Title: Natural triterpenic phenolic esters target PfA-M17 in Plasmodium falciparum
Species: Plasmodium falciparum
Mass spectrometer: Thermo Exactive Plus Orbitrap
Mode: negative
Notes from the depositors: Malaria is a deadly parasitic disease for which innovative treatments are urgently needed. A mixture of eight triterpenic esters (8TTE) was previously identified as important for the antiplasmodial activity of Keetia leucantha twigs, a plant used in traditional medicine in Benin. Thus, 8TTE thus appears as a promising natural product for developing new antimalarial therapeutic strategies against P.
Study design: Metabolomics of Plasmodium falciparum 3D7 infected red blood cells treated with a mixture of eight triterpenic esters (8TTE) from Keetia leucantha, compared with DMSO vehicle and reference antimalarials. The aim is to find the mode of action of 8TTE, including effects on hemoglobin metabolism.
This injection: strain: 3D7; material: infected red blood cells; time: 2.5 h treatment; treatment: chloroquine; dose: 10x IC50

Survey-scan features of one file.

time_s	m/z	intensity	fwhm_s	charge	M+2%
90	87.045	3.9e6	3	-	-
90	320.073	9.5e5	8	-	-
91	294.118	5.7e5	9	-	-
91	272.089	5.5e5	12	-	-
91	502.158	4.6e5	11	-	-
91	323.076	1.4e6	11	-	-
91	425.144	7.6e5	9	1	-
91	400.090	4.6e5	11	-	-
91	281.029	4.4e5	9	1	-
94	401.095	5.1e5	19	-	-
95	222.014	1.5e6	15	-	-
95	116.071	4.9e5	2	-	-
96	324.081	1.4e6	15	1	-
98	87.045	3.9e6	4	-	-
98	296.133	1.0e6	6	1	-
99	299.136	1.1e6	6	1	-
99	255.131	7.2e5	5	1	-
99	376.150	4.1e5	7	1	5
101	280.076	7.5e5	8	1	-
102	128.071	1.0e6	2	-	-
102	116.928	5.9e5	14	-	-
104	128.071	1.9e6	6	1	-
105	210.074	5.1e5	6	1	-
105	211.000	4.5e5	9	-	-
106	87.044	3.5e6	3	-	-
107	87.044	4.1e6	5	-	-
107	156.990	1.0e6	28	-	-
109	223.019	3.7e6	42	-	-
110	305.021	1.3e6	23	-	-
111	87.045	4.0e6	2	-	-
111	387.024	3.9e5	19	1	-
112	116.928	8.5e5	2	-	-
115	87.044	4.0e6	5	-	-
116	217.002	1.5e6	17	-	-
116	142.019	6.6e5	9	-	-
117	87.044	3.6e6	2	-	-
118	156.990	8.4e5	3	-	-
118	87.044	4.0e6	6	-	-
118	168.066	1.3e6	10	1	-
120	155.001	6.4e5	3	-	-
